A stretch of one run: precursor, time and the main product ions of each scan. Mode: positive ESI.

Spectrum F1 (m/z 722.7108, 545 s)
[mz[59.0625]=155, mz[369.3504]=176, mz[423.3509]=108, mz[425.3614]=552, mz[437.3628]=79, mz[449.3618]=197, mz[463.3809]=162, mz[477.4008]=86, mz[533.4659]=86, mz[561.4904]=149, mz[575.4990]=201, mz[704.7020]=101, mz[705.5137]=87, mz[722.7095]=1000]

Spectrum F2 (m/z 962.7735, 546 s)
[mz[309.2167]=43, mz[599.5040]=70, mz[601.5179]=722, mz[623.4918]=61, mz[625.5203]=311, mz[645.4774]=34, mz[647.5028]=53, mz[927.7428]=1000]

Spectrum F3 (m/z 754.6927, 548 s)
[mz[88.1131]=144, mz[89.1152]=9, mz[369.3460]=20, mz[474.4700]=9, mz[495.4348]=37, mz[523.4705]=187, mz[551.5010]=191, mz[571.4483]=11, mz[648.5692]=9, mz[672.6221]=12, mz[736.6475]=11, mz[737.6367]=21, mz[752.3001]=10, mz[754.6842]=1000]

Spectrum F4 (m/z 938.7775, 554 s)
[mz[285.2202]=41, mz[575.5024]=99, mz[577.5174]=184, mz[601.5166]=360, mz[603.5320]=146, mz[621.4858]=132, mz[623.4991]=93, mz[903.7425]=1000, mz[921.7505]=47, mz[938.7750]=916]

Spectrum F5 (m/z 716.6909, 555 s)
[mz[59.0627]=160, mz[165.0907]=15, mz[166.0988]=7, mz[184.0739]=5, mz[601.5294]=8, mz[618.6021]=6, mz[698.5607]=7, mz[699.5731]=29, mz[699.5954]=42, mz[716.6917]=1000]

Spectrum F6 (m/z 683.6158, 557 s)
[mz[279.2292]=34, mz[367.3347]=239, mz[368.3396]=352, mz[369.3518]=667, mz[370.3552]=1000, mz[648.5776]=625]

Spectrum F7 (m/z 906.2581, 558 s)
[mz[184.0728]=13, mz[207.0316]=13, mz[221.0840]=40, mz[266.9998]=8, mz[281.0500]=52, mz[295.1029]=15, mz[341.0173]=57, mz[355.0698]=144, mz[415.0352]=12, mz[429.0893]=212, mz[503.1085]=19, mz[651.1424]=9, mz[889.2313]=14, mz[906.2577]=1000]

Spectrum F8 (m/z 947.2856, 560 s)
[mz[59.0629]=31, mz[947.2808]=1000]

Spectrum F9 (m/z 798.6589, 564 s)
[mz[149.0233]=17, mz[161.1335]=11, mz[184.0734]=25, mz[391.2842]=100, mz[499.3747]=19, mz[501.3937]=53, mz[525.3910]=76, mz[527.4095]=18, mz[575.5010]=217, mz[577.5178]=17, mz[713.5751]=10, mz[713.6074]=8, mz[780.5454]=14, mz[798.6531]=1000]

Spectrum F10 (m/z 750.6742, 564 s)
[mz[88.1131]=280, mz[451.3739]=24, mz[453.3911]=83, mz[465.3913]=10, mz[477.3897]=47, mz[479.4050]=14, mz[491.4107]=37, mz[505.4232]=9, mz[533.4536]=10, mz[547.4697]=9, mz[561.4855]=30, mz[575.4965]=50, mz[748.2854]=10, mz[750.6696]=1000]

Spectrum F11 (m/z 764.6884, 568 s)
[mz[102.1285]=120, mz[465.3905]=51, mz[467.4029]=31, mz[491.4043]=15, mz[493.4270]=121, mz[519.4396]=66, mz[521.4435]=26, mz[521.4664]=16, mz[547.4671]=112, mz[575.5115]=29, mz[579.5344]=77, mz[663.4365]=14, mz[747.6523]=18, mz[764.6792]=1000]

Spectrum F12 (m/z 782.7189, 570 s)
[mz[88.1130]=140, mz[184.0722]=1000, mz[523.4736]=107, mz[551.5005]=405, mz[579.5346]=77, mz[599.4967]=123, mz[723.4889]=176, mz[780.0700]=55, mz[782.7111]=997]

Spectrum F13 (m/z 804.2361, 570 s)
[mz[223.0626]=124, mz[281.0505]=283, mz[297.0789]=141, mz[341.0173]=225, mz[355.0715]=597, mz[371.1008]=612, mz[413.2669]=123, mz[414.2710]=150, mz[429.0842]=252, mz[445.1169]=242, mz[500.6832]=167, mz[503.1060]=159, mz[611.8945]=130, mz[804.2311]=1000]

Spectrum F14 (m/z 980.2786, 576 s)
[mz[147.0646]=8, mz[207.0319]=12, mz[221.0836]=39, mz[281.0502]=89, mz[295.1020]=18, mz[341.0173]=46, mz[355.0688]=95, mz[369.1207]=10, mz[415.0362]=25, mz[429.0880]=147, mz[503.1063]=125, mz[963.2503]=25, mz[977.1533]=8, mz[980.2764]=1000]

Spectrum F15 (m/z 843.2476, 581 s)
[mz[355.0656]=67, mz[543.4396]=68, mz[545.4554]=1000, mz[546.4548]=727, mz[547.4684]=225, mz[548.4753]=169, mz[571.4728]=192, mz[572.4731]=148, mz[598.4909]=68, mz[599.5023]=475, mz[600.5062]=395, mz[825.6932]=271, mz[826.6963]=439, mz[843.2420]=211]

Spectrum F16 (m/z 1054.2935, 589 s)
[mz[207.0309]=20, mz[221.0836]=75, mz[281.0503]=117, mz[295.1020]=36, mz[341.0171]=50, mz[355.0687]=239, mz[369.1207]=25, mz[415.0358]=39, mz[429.0876]=162, mz[503.1056]=155, mz[577.1235]=48, mz[1037.2662]=73, mz[1050.9221]=19, mz[1054.2928]=1000]

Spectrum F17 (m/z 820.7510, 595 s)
[mz[520.4437]=503, mz[521.4493]=754, mz[522.4589]=934, mz[523.4631]=1000, mz[546.4583]=575, mz[547.4627]=725, mz[548.4729]=382, mz[549.4789]=474, mz[574.4884]=487, mz[575.4938]=721, mz[577.5093]=391, mz[602.5204]=424, mz[603.5241]=682, mz[803.7011]=510]

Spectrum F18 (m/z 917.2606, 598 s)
[mz[88.1131]=93, mz[281.0502]=90, mz[355.0699]=184, mz[356.0735]=97, mz[371.1003]=182, mz[372.1031]=115, mz[603.5309]=365, mz[604.5333]=846, mz[605.5375]=1000, mz[606.5444]=253, mz[617.5063]=163, mz[849.6948]=116, mz[899.7597]=246, mz[917.2600]=704]

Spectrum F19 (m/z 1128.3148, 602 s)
[mz[221.0844]=73, mz[281.0514]=93, mz[295.1037]=42, mz[341.0180]=52, mz[355.0701]=207, mz[369.1223]=30, mz[415.0366]=28, mz[429.0884]=239, mz[503.1069]=102, mz[577.1255]=35, mz[651.1452]=20, mz[1111.2852]=94, mz[1124.7018]=19, mz[1128.3124]=1000]

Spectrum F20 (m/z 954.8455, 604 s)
[mz[102.1283]=970, mz[281.0502]=393, mz[341.0199]=315, mz[355.0697]=1000, mz[356.0685]=539, mz[357.0696]=527, mz[371.0985]=704, mz[372.0973]=465, mz[373.0988]=359, mz[429.0859]=443, mz[430.0851]=260, mz[445.1158]=400, mz[446.1168]=355, mz[447.1141]=304]

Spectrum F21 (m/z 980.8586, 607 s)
[mz[102.1276]=186, mz[341.0189]=6, mz[355.0781]=12, mz[369.3602]=10, mz[429.0881]=11, mz[575.4967]=10, mz[577.5107]=6, mz[927.8059]=8, mz[945.7958]=19, mz[945.8415]=8, mz[962.8480]=6, mz[963.8084]=10, mz[980.8541]=1000]

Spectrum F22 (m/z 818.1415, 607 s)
[mz[184.0714]=1000, mz[518.5257]=340, mz[519.4326]=550, mz[521.4476]=694, mz[523.4692]=276, mz[545.4545]=514, mz[547.4631]=249, mz[573.4967]=327, mz[577.5125]=397, mz[579.5304]=342, mz[601.5082]=253, mz[784.5889]=448, mz[800.6088]=301, mz[800.7661]=482]

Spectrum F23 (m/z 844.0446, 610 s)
[mz[184.0743]=1000, mz[185.0752]=359, mz[264.2666]=472, mz[299.1288]=521, mz[522.4462]=172, mz[523.4758]=172, mz[547.4653]=353, mz[573.4680]=271, mz[577.5370]=453, mz[587.6035]=365, mz[598.4870]=277, mz[599.5101]=415, mz[826.6795]=325, mz[827.7369]=217]

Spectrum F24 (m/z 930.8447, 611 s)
[mz[74.0983]=20, mz[88.1135]=9, mz[102.1285]=179, mz[575.4998]=7, mz[601.5323]=6, mz[626.5341]=6, mz[648.6201]=13, mz[895.9024]=5, mz[912.8504]=9, mz[912.8903]=12, mz[913.7352]=14, mz[930.8383]=1000]

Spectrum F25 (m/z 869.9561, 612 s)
[mz[236.2379]=385, mz[264.2691]=407, mz[265.2719]=641, mz[563.5095]=340, mz[572.4568]=428, mz[572.5548]=599, mz[575.4933]=429, mz[588.6079]=434, mz[596.4738]=655, mz[613.4990]=399, mz[782.5529]=1000, mz[782.5845]=850, mz[851.7567]=418, mz[852.7415]=731]

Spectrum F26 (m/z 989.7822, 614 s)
[mz[59.0634]=53, mz[266.9956]=41, mz[281.0509]=73, mz[341.0207]=72, mz[355.0690]=125, mz[356.0686]=53, mz[371.0988]=138, mz[429.0847]=69, mz[445.1120]=43, mz[888.7569]=45, mz[888.8098]=39, mz[904.7448]=1000, mz[907.7788]=35, mz[972.7000]=49]

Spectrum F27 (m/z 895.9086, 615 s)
[mz[265.2728]=206, mz[313.2684]=224, mz[550.5075]=360, mz[551.4990]=1000, mz[578.5120]=293, mz[580.5176]=229, mz[598.4780]=287, mz[601.5338]=266, mz[622.5486]=180, mz[623.5054]=509, mz[878.7096]=214, mz[878.7487]=201, mz[878.7991]=388, mz[879.7245]=241]

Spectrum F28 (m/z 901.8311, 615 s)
[mz[577.5089]=94, mz[578.5117]=77, mz[599.4987]=142, mz[600.5044]=450, mz[601.5101]=844, mz[602.5157]=1000, mz[603.5248]=924, mz[604.5289]=870, mz[605.5399]=248, mz[606.5432]=194, mz[627.5258]=114, mz[628.5295]=114, mz[866.7587]=108, mz[884.7684]=927]

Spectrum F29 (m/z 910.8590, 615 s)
[mz[262.2530]=92, mz[287.2366]=82, mz[563.5018]=131, mz[577.5173]=181, mz[589.5167]=961, mz[591.5357]=120, mz[611.5007]=257, mz[612.6044]=195, mz[613.5142]=196, mz[623.5004]=236, mz[625.5143]=156, mz[637.5164]=139, mz[892.8444]=1000, mz[893.7554]=428]

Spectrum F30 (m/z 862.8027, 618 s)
[mz[561.4829]=264, mz[562.4897]=653, mz[563.4963]=979, mz[564.5052]=910, mz[565.5075]=1000, mz[575.4966]=275, mz[576.5062]=432, mz[577.5102]=465, mz[588.5030]=518, mz[589.5104]=631, mz[602.5213]=550, mz[603.5233]=767, mz[605.5378]=201, mz[845.7485]=405]

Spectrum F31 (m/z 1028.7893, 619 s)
[mz[341.0150]=55, mz[355.0698]=187, mz[356.0755]=91, mz[357.0711]=64, mz[371.0980]=205, mz[373.0991]=79, mz[429.0996]=106, mz[431.0934]=51, mz[445.1231]=134, mz[446.1230]=69, mz[447.1075]=73, mz[600.5185]=91, mz[951.8015]=57, mz[1028.7954]=1000]

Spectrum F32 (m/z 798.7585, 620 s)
[mz[391.2823]=31, mz[495.4391]=88, mz[496.4419]=190, mz[497.4468]=151, mz[523.4693]=321, mz[524.4722]=976, mz[525.4780]=1000, mz[551.5027]=105, mz[551.5248]=37, mz[552.5045]=383, mz[553.5057]=430, mz[579.5380]=41, mz[580.5369]=60, mz[581.5404]=186]

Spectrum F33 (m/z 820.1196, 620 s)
[mz[184.0691]=183, mz[184.0797]=92, mz[520.5440]=205, mz[521.4332]=514, mz[521.4686]=206, mz[521.4896]=103, mz[547.4797]=1000, mz[549.5037]=316, mz[575.5116]=755, mz[577.5229]=216, mz[785.6762]=252, mz[802.7849]=191]

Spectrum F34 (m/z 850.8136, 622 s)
[mz[548.4741]=35, mz[549.4853]=154, mz[550.4902]=382, mz[551.4962]=515, mz[552.5053]=512, mz[553.5090]=514, mz[575.5026]=298, mz[576.5057]=880, mz[577.5087]=1000, mz[578.5202]=219, mz[579.5243]=261, mz[604.5349]=97, mz[605.5403]=143, mz[833.7483]=76]

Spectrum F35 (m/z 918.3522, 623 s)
[mz[612.8842]=241, mz[613.8896]=1000, mz[614.8965]=245, mz[918.3491]=877]

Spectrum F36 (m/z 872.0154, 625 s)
[mz[184.0742]=223, mz[573.4868]=663, mz[574.4819]=521, mz[574.5065]=204, mz[575.5068]=1000, mz[577.5203]=210, mz[598.4871]=247, mz[599.4946]=414, mz[600.5057]=244, mz[601.5063]=203, mz[784.5729]=210, mz[854.7125]=275, mz[854.7472]=255, mz[855.7497]=216]

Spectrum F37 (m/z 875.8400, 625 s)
[mz[263.2374]=84, mz[574.4912]=91, mz[575.5015]=668, mz[576.5046]=890, mz[577.5162]=639, mz[578.5197]=841, mz[580.5350]=53, mz[601.5169]=686, mz[602.5208]=1000, mz[603.5359]=120, mz[604.5346]=251, mz[840.7520]=92, mz[858.7615]=485, mz[872.9966]=71]

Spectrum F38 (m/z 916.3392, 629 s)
[mz[610.8713]=38, mz[611.8790]=420, mz[612.8841]=381, mz[613.8897]=144, mz[614.8950]=15, mz[916.3384]=1000]

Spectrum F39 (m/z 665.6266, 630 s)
[mz[368.3375]=40, mz[369.3515]=670, mz[370.3551]=1000]

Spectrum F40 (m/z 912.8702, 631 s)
[mz[264.2688]=179, mz[565.5176]=161, mz[591.5311]=592, mz[599.4987]=85, mz[613.5201]=178, mz[614.6252]=209, mz[615.5339]=146, mz[625.5197]=139, mz[627.5349]=72, mz[630.6167]=165, mz[632.6282]=745, mz[639.5304]=86, mz[894.8585]=1000, mz[895.7756]=201]

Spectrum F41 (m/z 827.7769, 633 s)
[mz[524.4673]=21, mz[524.4896]=13, mz[525.4832]=60, mz[526.4864]=41, mz[551.5012]=53, mz[552.5045]=240, mz[553.5094]=409, mz[554.5137]=354, mz[580.5364]=13, mz[581.5443]=47, mz[582.5448]=40, mz[827.7757]=1000]

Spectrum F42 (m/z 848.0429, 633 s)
[mz[547.4780]=202, mz[548.4858]=371, mz[549.4911]=1000, mz[550.4839]=395, mz[551.5163]=270, mz[573.4888]=327, mz[574.4887]=604, mz[575.4923]=802, mz[575.5269]=207, mz[576.4998]=474, mz[577.5389]=173, mz[601.5469]=282, mz[602.5252]=363, mz[830.8361]=311]

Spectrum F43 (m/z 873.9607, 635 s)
[mz[264.2682]=89, mz[573.4948]=68, mz[574.4901]=253, mz[575.5048]=858, mz[576.5041]=1000, mz[577.5164]=452, mz[578.5299]=128, mz[599.4987]=310, mz[600.5045]=753, mz[601.5190]=466, mz[602.5187]=220, mz[786.5933]=137, mz[856.7409]=419, mz[856.8507]=150]

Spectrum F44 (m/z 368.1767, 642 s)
[mz[88.1131]=1000, mz[89.1166]=440, mz[90.1208]=85, mz[119.0836]=55, mz[145.0973]=39, mz[159.1185]=85, mz[160.1217]=51, mz[188.1521]=37, mz[242.1982]=31, mz[256.2260]=97, mz[333.2785]=61, mz[351.2297]=38]

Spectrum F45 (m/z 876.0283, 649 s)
[mz[263.2385]=34, mz[575.5032]=504, mz[576.5021]=1000, mz[577.5175]=715, mz[578.5203]=847, mz[601.5193]=429, mz[602.5187]=997, mz[603.5289]=176, mz[604.5340]=109, mz[858.7599]=221]

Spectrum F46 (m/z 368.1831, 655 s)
[mz[88.1124]=1000, mz[89.1151]=530, mz[102.1253]=84, mz[199.9622]=62, mz[287.2839]=51, mz[323.3129]=102, mz[351.2368]=43, mz[351.3182]=177]

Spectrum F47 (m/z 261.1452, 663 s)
[mz[98.9779]=1000, mz[140.0038]=476, mz[141.0037]=955, mz[160.0393]=763, mz[226.1828]=605, mz[242.9743]=209]

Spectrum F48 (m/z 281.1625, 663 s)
[mz[93.0347]=34, mz[121.0295]=37, mz[122.0289]=38, mz[149.0225]=542, mz[150.0267]=747, mz[151.0271]=1000, mz[205.0836]=93, mz[206.0887]=72, mz[207.0935]=182, mz[281.1643]=216]

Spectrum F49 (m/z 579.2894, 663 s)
[mz[301.1399]=1000, mz[579.2916]=199]

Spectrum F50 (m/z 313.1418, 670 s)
[mz[88.1134]=49, mz[91.0546]=783, mz[123.0470]=35, mz[149.0233]=1000, mz[205.0830]=105, mz[205.0958]=67, mz[211.1912]=61, mz[217.1979]=62, mz[239.0723]=129, mz[253.2129]=50, mz[313.1389]=272]

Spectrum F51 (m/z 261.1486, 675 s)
[mz[81.0694]=82, mz[98.9766]=1000, mz[99.9804]=366, mz[140.0016]=649, mz[141.0029]=814, mz[158.9982]=461, mz[201.0729]=130, mz[226.1480]=137, mz[243.1143]=143]

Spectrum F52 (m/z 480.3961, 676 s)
[mz[88.1134]=759, mz[89.1155]=276, mz[167.9907]=194, mz[174.1304]=23, mz[339.2936]=64, mz[344.9325]=32, mz[445.3647]=25, mz[462.2481]=169, mz[480.3966]=1000]

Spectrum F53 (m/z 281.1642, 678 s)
[mz[121.0289]=31, mz[122.0321]=34, mz[123.0337]=30, mz[149.0234]=562, mz[150.0258]=849, mz[151.0283]=1000, mz[205.0873]=33, mz[206.0882]=102, mz[207.0911]=199, mz[281.1667]=344]

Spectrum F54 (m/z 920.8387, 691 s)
[mz[369.3501]=73, mz[621.5760]=28, mz[623.5727]=766, mz[647.5754]=110, mz[920.8362]=1000]

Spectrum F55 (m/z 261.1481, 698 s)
[mz[69.0758]=181, mz[88.1142]=306, mz[98.9781]=1000, mz[99.9780]=163, mz[118.9756]=119, mz[142.0386]=97, mz[201.0232]=77, mz[201.0723]=385, mz[204.0855]=310]

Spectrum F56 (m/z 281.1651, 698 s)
[mz[121.0267]=39, mz[122.0315]=45, mz[149.0227]=569, mz[150.0257]=843, mz[151.0283]=1000, mz[205.0848]=48, mz[206.0886]=110, mz[207.0906]=255, mz[281.1628]=264]

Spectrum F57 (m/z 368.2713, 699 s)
[mz[88.1130]=1000, mz[89.1162]=456, mz[90.1188]=82, mz[323.3189]=38, mz[333.2800]=33]

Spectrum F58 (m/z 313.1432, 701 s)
[mz[91.0554]=817, mz[121.0290]=37, mz[149.0229]=1000, mz[205.0864]=337, mz[269.0376]=53, mz[281.2491]=47, mz[313.1430]=587]

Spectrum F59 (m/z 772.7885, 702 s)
[mz[97.1021]=15, mz[139.1489]=15, mz[184.0721]=207, mz[185.0811]=19, mz[279.2308]=34, mz[307.2574]=19, mz[433.3990]=18, mz[475.5224]=306, mz[492.5459]=26, mz[517.4863]=29, mz[671.5682]=94, mz[755.5758]=37, mz[755.7607]=437, mz[772.7914]=1000]

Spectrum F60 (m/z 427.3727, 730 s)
[mz[102.1291]=70, mz[105.0279]=215, mz[139.1121]=98, mz[149.0194]=87, mz[185.1179]=564, mz[262.9759]=155, mz[297.2500]=115, mz[315.2459]=97, mz[341.1226]=66, mz[341.1420]=66, mz[344.9874]=97, mz[383.1852]=420, mz[410.3633]=68, mz[427.3707]=1000]

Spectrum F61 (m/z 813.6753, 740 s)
[mz[184.0722]=194, mz[185.0752]=7, mz[795.6811]=8, mz[813.6772]=1000]

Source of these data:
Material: pooled human plasma standard
Method: QTOF positive mode
Run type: standard
Data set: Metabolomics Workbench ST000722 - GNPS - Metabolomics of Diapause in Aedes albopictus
